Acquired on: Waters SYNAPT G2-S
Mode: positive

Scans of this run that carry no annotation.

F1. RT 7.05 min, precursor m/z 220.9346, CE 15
MZ | 138.9613 | 137.9608 | 209.1155 | 180.9774 | 207.1536 | 110.0955 | 179.0846 | 121.0254 | 103.0520 | 207.1078 | 186.9488 | 144.0754 | 159.1606 | 187.0097
norm. int. | 100 | 78 | 71 | 69 | 63 | 53 | 53 | 53 | 51 | 49 | 47 | 43 | 29 | 29

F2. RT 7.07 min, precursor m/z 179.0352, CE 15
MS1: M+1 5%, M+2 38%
MZ | 122.9814 | 120.9847 | 140.0446 | 120.9800 | 103.9538 | 105.9543 | 143.0730 | 179.0334 | 120.9548 | 121.9867 | 168.9664 | 138.9726 | 177.1179 | 120.9676
norm. int. | 100 | 95 | 50 | 38 | 29 | 26 | 25 | 24 | 17 | 15 | 15 | 15 | 15 | 14

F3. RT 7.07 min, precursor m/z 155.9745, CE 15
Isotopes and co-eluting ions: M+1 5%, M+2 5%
MZ | 115.0561 | 116.8756 | 114.9483 | 113.9649 | 115.9832 | 139.8361
norm. int. | 100 | 91 | 71 | 60 | 49 | 42

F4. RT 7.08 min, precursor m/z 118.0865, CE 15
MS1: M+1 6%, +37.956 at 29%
MZ | 118.0861 | 103.0536 | 102.0910
norm. int. | 100 | 30 | 28

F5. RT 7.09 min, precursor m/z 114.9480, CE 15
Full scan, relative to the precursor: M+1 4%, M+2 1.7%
MZ | 106.4038 | 106.0229
norm. int. | 100 | 80

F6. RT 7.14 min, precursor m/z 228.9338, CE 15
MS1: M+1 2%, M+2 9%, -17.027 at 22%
MZ | 141.0466 | 128.0603 | 146.1472 | 192.9763 | 215.0965 | 127.0555 | 118.0662 | 157.0411 | 184.0696 | 114.9308
norm. int. | 100 | 66 | 51 | 39 | 39 | 38 | 34 | 34 | 31 | 30

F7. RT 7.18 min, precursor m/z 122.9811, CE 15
MZ | 120.4291 | 117.6328 | 105.0338 | 106.6153
norm. int. | 100 | 88 | 55 | 55

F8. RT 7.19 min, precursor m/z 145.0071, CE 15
MZ | 113.0518 | 104.0008 | 128.0516 | 131.0718
norm. int. | 100 | 67 | 59 | 31

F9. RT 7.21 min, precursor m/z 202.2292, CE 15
MZ | 111.9524 | 155.1191 | 173.0697 | 159.0622 | 147.9043 | 127.9551 | 163.0180 | 161.9641
norm. int. | 100 | 89 | 70 | 50 | 45 | 45 | 39 | 32

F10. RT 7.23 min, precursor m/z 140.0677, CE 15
MZ | 133.8309 | 112.1034 | 124.9444 | 122.1069
norm. int. | 100 | 54 | 49 | 28

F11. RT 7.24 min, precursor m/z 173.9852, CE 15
MZ | 156.9256 | 114.9460 | 155.0645 | 114.9508 | 106.9624 | 156.9811 | 132.9585 | 118.0662 | 109.9048
norm. int. | 100 | 62 | 44 | 42 | 41 | 35 | 31 | 28 | 26

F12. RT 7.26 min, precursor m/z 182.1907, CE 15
MZ | 122.9819 | 102.9687 | 105.9531 | 145.0107 | 115.1218 | 166.9854
norm. int. | 100 | 55 | 44 | 37 | 30 | 28

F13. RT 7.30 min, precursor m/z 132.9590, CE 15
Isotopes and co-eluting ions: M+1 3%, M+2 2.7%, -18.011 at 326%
MZ | 121.0479 | 119.0355 | 121.0894
norm. int. | 100 | 94 | 82

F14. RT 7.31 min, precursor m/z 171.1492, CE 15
MZ | 132.9561 | 113.9511 | 106.9610 | 114.9505 | 138.9664 | 130.9907 | 129.1411 | 158.0730 | 155.9748 | 114.9445 | 157.0594
norm. int. | 100 | 90 | 50 | 42 | 32 | 22 | 21 | 18 | 17 | 14 | 14

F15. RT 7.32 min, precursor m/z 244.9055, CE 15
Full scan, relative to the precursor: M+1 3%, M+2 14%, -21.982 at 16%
MZ | 153.0561 | 144.0831 | 215.0802 | 216.9272 | 134.9577 | 160.9841 | 112.9002 | 142.9258 | 187.8820 | 182.2353
norm. int. | 100 | 79 | 71 | 71 | 60 | 48 | 44 | 44 | 44 | 29

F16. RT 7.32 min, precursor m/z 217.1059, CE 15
MZ | 203.0798 | 174.0919 | 122.9493 | 156.9741 | 112.9218 | 203.1374 | 135.0646 | 201.0500 | 118.9182
norm. int. | 100 | 98 | 79 | 64 | 55 | 50 | 45 | 45 | 38

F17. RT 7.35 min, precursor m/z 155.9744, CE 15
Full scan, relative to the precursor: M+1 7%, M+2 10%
MZ | 120.9515 | 115.0538 | 110.8653 | 155.9735
norm. int. | 100 | 63 | 50 | 37

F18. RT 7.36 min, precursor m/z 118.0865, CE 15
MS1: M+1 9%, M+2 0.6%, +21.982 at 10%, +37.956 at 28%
MZ | 118.0884
norm. int. | 100

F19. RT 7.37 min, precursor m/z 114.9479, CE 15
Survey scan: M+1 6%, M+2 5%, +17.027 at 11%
MZ | 115.0536
norm. int. | 100

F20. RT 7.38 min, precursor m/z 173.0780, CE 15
MZ | 114.9496 | 131.9715 | 132.9618 | 136.9742 | 113.9488 | 101.9267 | 133.9234 | 114.9820
norm. int. | 100 | 57 | 51 | 44 | 27 | 23 | 20 | 18

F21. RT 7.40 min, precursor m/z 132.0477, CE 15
MZ | 119.0856 | 104.0487 | 128.9532 | 106.0734 | 109.0095
norm. int. | 100 | 48 | 31 | 26 | 18

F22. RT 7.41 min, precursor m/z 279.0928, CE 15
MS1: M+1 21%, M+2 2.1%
MZ | 201.0450 | 279.0914 | 173.0483 | 183.0357 | 117.0674 | 162.1297 | 221.9801 | 110.0615 | 192.9964 | 174.9292 | 143.0265 | 219.0287 | 153.0677 | 131.0865
norm. int. | 100 | 97 | 39 | 23 | 17 | 16 | 16 | 13 | 13 | 12 | 12 | 11 | 11 | 10

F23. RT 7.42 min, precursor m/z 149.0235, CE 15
MZ | 135.0571 | 109.0095 | 131.0661 | 109.1740
norm. int. | 100 | 81 | 75 | 69

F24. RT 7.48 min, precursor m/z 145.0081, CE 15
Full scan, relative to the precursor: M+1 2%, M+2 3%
MZ | 126.4235
norm. int. | 100

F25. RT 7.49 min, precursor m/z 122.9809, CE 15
MZ | 107.0615 | 105.0348
norm. int. | 100 | 97

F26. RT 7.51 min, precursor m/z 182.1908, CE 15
MZ | 118.9976 | 105.9553 | 113.9919 | 139.0385 | 145.0106 | 170.1743 | 135.8994 | 171.0827 | 156.0812 | 119.0111 | 175.7858 | 155.0627 | 124.8468 | 122.9791
norm. int. | 100 | 49 | 47 | 40 | 37 | 37 | 37 | 35 | 33 | 31 | 31 | 29 | 25 | 23

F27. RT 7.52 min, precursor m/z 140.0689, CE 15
MZ | 120.9807 | 111.9535 | 132.3558 | 115.0569
norm. int. | 100 | 68 | 48 | 42

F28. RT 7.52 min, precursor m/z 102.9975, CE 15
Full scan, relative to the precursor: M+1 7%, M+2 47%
MZ | 103.0544
norm. int. | 100

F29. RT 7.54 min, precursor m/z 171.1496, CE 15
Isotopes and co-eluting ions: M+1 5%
MZ | 109.0785 | 142.0701 | 114.9497 | 131.9287 | 157.9830 | 126.0924 | 120.9508 | 156.0671 | 146.0600 | 111.9500 | 126.9127 | 167.0044
norm. int. | 100 | 73 | 65 | 62 | 55 | 52 | 50 | 50 | 43 | 39 | 38 | 37

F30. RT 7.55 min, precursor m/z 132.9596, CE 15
MZ | 120.0807 | 120.5539
norm. int. | 100 | 69

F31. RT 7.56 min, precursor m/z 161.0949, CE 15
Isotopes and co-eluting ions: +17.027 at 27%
MZ | 120.9812 | 100.9319 | 101.0156 | 145.0247
norm. int. | 100 | 89 | 83 | 83

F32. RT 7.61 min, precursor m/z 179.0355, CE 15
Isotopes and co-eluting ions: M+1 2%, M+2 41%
MZ | 120.9829 | 122.9820 | 157.1095 | 103.9554 | 129.1370 | 115.1215 | 105.9542 | 141.8477 | 135.0905 | 165.9040 | 121.9648 | 138.0381 | 174.7962 | 165.1057
norm. int. | 100 | 63 | 34 | 27 | 24 | 23 | 22 | 13 | 11 | 11 | 10 | 10 | 9 | 7

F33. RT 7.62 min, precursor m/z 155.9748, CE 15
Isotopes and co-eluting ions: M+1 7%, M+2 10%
MZ | 114.9497 | 136.9963 | 136.8969 | 124.0931 | 132.9572
norm. int. | 100 | 100 | 85 | 62 | 59

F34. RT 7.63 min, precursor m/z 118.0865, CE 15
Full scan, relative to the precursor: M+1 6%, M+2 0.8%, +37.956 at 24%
MZ | 118.0845
norm. int. | 100

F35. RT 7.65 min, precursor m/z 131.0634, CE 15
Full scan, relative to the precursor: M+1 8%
MZ | 130.1599
norm. int. | 100

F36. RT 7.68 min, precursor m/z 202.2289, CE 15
MZ | 153.1439 | 101.0211 | 163.0209 | 100.9315 | 163.0160
norm. int. | 100 | 69 | 55 | 31 | 14

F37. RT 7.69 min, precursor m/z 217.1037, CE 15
MZ | 189.0714 | 138.9611 | 118.9668 | 100.9363 | 131.1542 | 217.1009 | 187.1101 | 205.1619 | 129.1600 | 141.0663 | 104.0873 | 203.1461 | 178.0765
norm. int. | 100 | 34 | 26 | 25 | 24 | 21 | 21 | 20 | 16 | 15 | 13 | 13 | 11

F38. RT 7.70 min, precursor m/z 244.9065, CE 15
MZ | 132.9180 | 199.0992 | 156.8878 | 178.9699 | 201.1280 | 152.0045 | 144.9632 | 117.0559 | 230.0742 | 227.8447
norm. int. | 100 | 88 | 79 | 73 | 61 | 58 | 54 | 45 | 45 | 42

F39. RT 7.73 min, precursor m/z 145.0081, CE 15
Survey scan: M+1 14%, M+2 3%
MZ | 108.0466 | 123.2203 | 105.9526
norm. int. | 100 | 43 | 28

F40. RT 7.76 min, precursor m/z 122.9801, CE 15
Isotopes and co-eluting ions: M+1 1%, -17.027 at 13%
MZ | 105.0349
norm. int. | 100

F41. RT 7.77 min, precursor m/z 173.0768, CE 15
MZ | 154.9834 | 114.9501 | 121.0797 | 111.9878 | 114.9585 | 132.9574 | 114.9462 | 117.0479 | 114.9695
norm. int. | 100 | 77 | 64 | 43 | 41 | 37 | 30 | 23 | 23

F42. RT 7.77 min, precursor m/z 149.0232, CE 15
MZ | 134.0983
norm. int. | 100

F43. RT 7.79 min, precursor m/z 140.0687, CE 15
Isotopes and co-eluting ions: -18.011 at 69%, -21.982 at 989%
MZ | 100.4886 | 106.8690 | 113.5536 | 127.8241 | 105.4676 | 102.9687 | 115.4004 | 100.9712 | 103.2621 | 134.6031
norm. int. | 100 | 72 | 67 | 53 | 52 | 42 | 25 | 17 | 17 | 17

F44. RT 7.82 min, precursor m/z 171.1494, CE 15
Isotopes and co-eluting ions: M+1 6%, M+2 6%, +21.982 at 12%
MZ | 114.9501 | 114.9462 | 103.0463 | 112.9213 | 121.0771 | 143.1389 | 116.0574 | 131.9312 | 132.9580 | 117.1520 | 109.0141 | 131.0816
norm. int. | 100 | 88 | 75 | 65 | 64 | 62 | 59 | 24 | 24 | 23 | 21 | 18

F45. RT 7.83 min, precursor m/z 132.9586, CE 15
MZ | 132.0661
norm. int. | 100

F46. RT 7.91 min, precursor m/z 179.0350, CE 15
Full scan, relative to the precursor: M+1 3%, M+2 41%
MZ | 120.9838 | 122.9799 | 105.9539 | 165.0564 | 120.9776 | 123.0024 | 138.9944 | 103.9537 | 149.0125 | 179.0367 | 147.0574 | 164.0431 | 102.9786
norm. int. | 100 | 75 | 54 | 32 | 18 | 15 | 14 | 14 | 12 | 12 | 12 | 9 | 8

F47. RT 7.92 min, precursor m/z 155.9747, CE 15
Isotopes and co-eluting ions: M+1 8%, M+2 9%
MZ | 114.9459 | 115.0844
norm. int. | 100 | 75

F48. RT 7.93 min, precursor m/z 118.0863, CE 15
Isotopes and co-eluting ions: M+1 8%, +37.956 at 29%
MZ | 118.0871
norm. int. | 100

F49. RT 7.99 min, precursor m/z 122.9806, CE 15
MZ | 104.9355 | 105.9380
norm. int. | 100 | 15

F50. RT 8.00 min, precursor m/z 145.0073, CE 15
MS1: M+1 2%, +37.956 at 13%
MZ | 131.0646 | 103.9553 | 133.7852
norm. int. | 100 | 22 | 20

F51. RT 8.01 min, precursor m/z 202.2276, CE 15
MZ | 163.9209 | 149.9225 | 143.1171 | 145.0083 | 159.0578 | 144.8685
norm. int. | 100 | 63 | 43 | 35 | 33 | 26

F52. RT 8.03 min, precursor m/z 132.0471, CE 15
MZ | 101.4903 | 105.2174 | 104.1120
norm. int. | 100 | 67 | 47

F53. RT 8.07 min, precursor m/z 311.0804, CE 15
MZ | 271.9644 | 120.0543 | 266.2335 | 233.9045 | 149.0756 | 175.0649 | 131.0822 | 154.9718 | 265.1031 | 149.1434 | 144.0063 | 276.3293 | 171.1599 | 296.9039
norm. int. | 100 | 96 | 92 | 80 | 79 | 66 | 56 | 55 | 51 | 45 | 44 | 43 | 40 | 40

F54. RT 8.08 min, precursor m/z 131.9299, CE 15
MZ | 103.7669
norm. int. | 100

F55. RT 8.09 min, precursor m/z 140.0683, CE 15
MZ | 115.0550 | 107.0808 | 128.0613
norm. int. | 100 | 53 | 45

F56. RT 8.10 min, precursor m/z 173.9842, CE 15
MZ | 114.9486 | 131.9726 | 155.9731 | 137.9710 | 103.0566 | 118.0430 | 117.9576 | 137.0432 | 144.0591 | 132.9586
norm. int. | 100 | 48 | 40 | 34 | 31 | 28 | 25 | 20 | 20 | 17

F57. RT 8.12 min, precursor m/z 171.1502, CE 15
MZ | 154.1421 | 111.9850 | 132.9588 | 120.8650 | 131.9304 | 125.0397 | 114.9479 | 136.9746 | 140.0427 | 144.0806 | 121.9229 | 142.0724 | 152.0607 | 154.1974
norm. int. | 100 | 88 | 85 | 54 | 54 | 51 | 49 | 45 | 45 | 31 | 27 | 27 | 27 | 26

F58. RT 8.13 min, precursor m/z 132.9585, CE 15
MZ | 119.0378
norm. int. | 100

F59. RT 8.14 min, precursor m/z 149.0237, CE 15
MZ | 128.0539 | 140.3960 | 109.3807 | 106.0672
norm. int. | 100 | 89 | 85 | 36

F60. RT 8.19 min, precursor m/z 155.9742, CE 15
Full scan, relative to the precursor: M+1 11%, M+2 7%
MZ | 144.8263 | 115.0982 | 136.5958 | 138.7254 | 139.9677
norm. int. | 100 | 93 | 64 | 57 | 50

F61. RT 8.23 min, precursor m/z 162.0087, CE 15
MZ | 149.0457 | 128.0608
norm. int. | 100 | 83

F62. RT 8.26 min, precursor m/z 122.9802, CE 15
MZ | 100.5665
norm. int. | 100

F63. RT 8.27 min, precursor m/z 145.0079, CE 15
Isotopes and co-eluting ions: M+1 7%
MZ | 133.0153
norm. int. | 100

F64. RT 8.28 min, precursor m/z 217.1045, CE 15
MZ | 131.0889 | 162.1376 | 142.0543 | 149.1875 | 176.1180
norm. int. | 100 | 89 | 73 | 67 | 49

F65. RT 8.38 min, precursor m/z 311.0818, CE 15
MZ | 131.0589 | 219.0955 | 126.0673 | 215.8853 | 230.1145 | 146.8534 | 108.0441 | 258.9066 | 233.9930 | 156.9919 | 159.1168 | 263.1337 | 311.0789 | 198.9812
norm. int. | 100 | 74 | 67 | 62 | 60 | 57 | 55 | 54 | 53 | 44 | 43 | 41 | 38 | 37

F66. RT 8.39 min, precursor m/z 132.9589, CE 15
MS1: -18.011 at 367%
MZ | 119.0339 | 124.6578
norm. int. | 100 | 58

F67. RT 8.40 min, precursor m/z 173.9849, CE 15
MZ | 114.9480 | 147.0925 | 120.0696 | 158.9403
norm. int. | 100 | 98 | 64 | 42

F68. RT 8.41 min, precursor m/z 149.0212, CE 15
MZ | 131.0668 | 107.0588 | 149.0228 | 124.0249
norm. int. | 100 | 44 | 36 | 30

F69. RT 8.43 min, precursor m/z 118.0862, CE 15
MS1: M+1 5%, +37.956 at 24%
MZ | 118.0885 | 100.5195 | 106.7372
norm. int. | 100 | 89 | 32

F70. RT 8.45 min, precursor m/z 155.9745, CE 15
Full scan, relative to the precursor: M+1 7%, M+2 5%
MZ | 114.9492 | 120.9541 | 102.9952 | 114.9671
norm. int. | 100 | 34 | 31 | 22

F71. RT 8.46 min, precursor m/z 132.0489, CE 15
MZ | 131.0928 | 132.0487
norm. int. | 100 | 94

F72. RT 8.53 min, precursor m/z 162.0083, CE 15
MZ | 105.9551 | 101.0151 | 118.1034
norm. int. | 100 | 95 | 95

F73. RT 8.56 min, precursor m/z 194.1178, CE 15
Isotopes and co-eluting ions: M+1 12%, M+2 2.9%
MZ | 107.0491 | 114.9481 | 102.9993 | 132.9583 | 194.1143 | 159.0137 | 138.0403 | 173.0609 | 135.0437 | 136.9740 | 113.9490 | 152.9321
norm. int. | 100 | 97 | 68 | 68 | 65 | 33 | 32 | 27 | 21 | 20 | 16 | 16

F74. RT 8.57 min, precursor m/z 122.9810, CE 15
MZ | 120.0155
norm. int. | 100

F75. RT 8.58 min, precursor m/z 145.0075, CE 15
MZ | 105.0326 | 143.0723
norm. int. | 100 | 100

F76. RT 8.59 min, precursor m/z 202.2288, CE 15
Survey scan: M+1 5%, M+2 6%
MZ | 149.1208 | 137.9300 | 162.8790 | 150.0433 | 136.0727 | 186.1140
norm. int. | 100 | 88 | 83 | 79 | 75 | 71

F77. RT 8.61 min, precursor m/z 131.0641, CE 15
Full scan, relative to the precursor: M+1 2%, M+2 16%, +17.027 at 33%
MZ | 108.9320 | 127.6298 | 122.2113 | 125.0592 | 124.3807 | 119.6582 | 102.4189
norm. int. | 100 | 96 | 72 | 60 | 36 | 28 | 28

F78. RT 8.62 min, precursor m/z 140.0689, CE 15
MZ | 127.0409 | 103.9535
norm. int. | 100 | 29

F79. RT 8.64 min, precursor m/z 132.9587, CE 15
MZ | 114.5013 | 130.2933 | 103.0623 | 127.5522 | 125.0031 | 110.3164 | 104.3700 | 111.7924 | 127.3315
norm. int. | 100 | 60 | 43 | 43 | 41 | 30 | 18 | 17 | 16

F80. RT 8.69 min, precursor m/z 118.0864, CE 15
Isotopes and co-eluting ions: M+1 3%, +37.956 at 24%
MZ | 118.0877 | 100.5477
norm. int. | 100 | 15

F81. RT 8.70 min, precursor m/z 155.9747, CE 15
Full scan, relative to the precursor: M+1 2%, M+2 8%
MZ | 100.9310
norm. int. | 100

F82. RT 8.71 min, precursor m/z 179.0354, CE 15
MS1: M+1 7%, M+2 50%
MZ | 120.9811 | 103.9575 | 122.9806 | 137.0180 | 163.0184 | 124.1443 | 155.0400 | 147.0673 | 138.9946 | 102.9554 | 164.9313 | 117.0465 | 128.0613 | 113.0789
norm. int. | 100 | 68 | 55 | 34 | 30 | 27 | 26 | 22 | 20 | 19 | 19 | 17 | 16 | 14

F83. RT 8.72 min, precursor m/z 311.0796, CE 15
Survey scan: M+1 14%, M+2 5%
MZ | 182.9745 | 176.8988 | 270.0268 | 229.8832 | 202.8608 | 205.1487 | 204.9092 | 254.8789 | 302.9455 | 259.9247 | 236.0022 | 227.7404 | 202.8980 | 155.0954
norm. int. | 100 | 49 | 46 | 40 | 34 | 30 | 27 | 27 | 26 | 23 | 21 | 20 | 18 | 16

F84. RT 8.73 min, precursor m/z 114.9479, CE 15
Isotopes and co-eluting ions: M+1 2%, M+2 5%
MZ | 111.2485
norm. int. | 100

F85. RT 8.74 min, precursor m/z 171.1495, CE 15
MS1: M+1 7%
MZ | 107.9351 | 109.0830 | 161.9875 | 144.0804 | 124.0060 | 129.0690 | 167.1053 | 114.9491 | 137.0525 | 136.9692 | 125.1105
norm. int. | 100 | 70 | 67 | 65 | 60 | 53 | 51 | 49 | 40 | 33 | 29

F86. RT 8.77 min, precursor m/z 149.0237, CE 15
MZ | 137.8741 | 149.0254 | 131.9286 | 122.0863 | 106.0475 | 133.0141 | 108.0816 | 124.9529
norm. int. | 100 | 44 | 40 | 38 | 37 | 29 | 26 | 18

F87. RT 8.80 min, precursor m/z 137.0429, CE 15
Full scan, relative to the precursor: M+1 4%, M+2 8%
MZ | 104.6915 | 122.8613 | 134.9421
norm. int. | 100 | 90 | 90

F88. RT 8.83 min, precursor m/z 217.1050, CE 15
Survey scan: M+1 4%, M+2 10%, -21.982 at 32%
MZ | 205.1617 | 144.0805 | 127.8832 | 199.0732 | 149.9123 | 174.0338 | 194.0950 | 150.0341
norm. int. | 100 | 73 | 49 | 36 | 36 | 34 | 30 | 27

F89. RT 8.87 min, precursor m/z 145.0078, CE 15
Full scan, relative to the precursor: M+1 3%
MZ | 105.0016 | 104.0492
norm. int. | 100 | 93

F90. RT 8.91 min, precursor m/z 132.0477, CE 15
MZ | 131.0633 | 132.0511
norm. int. | 100 | 94

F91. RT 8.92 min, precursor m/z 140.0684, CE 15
MZ | 138.6081
norm. int. | 100
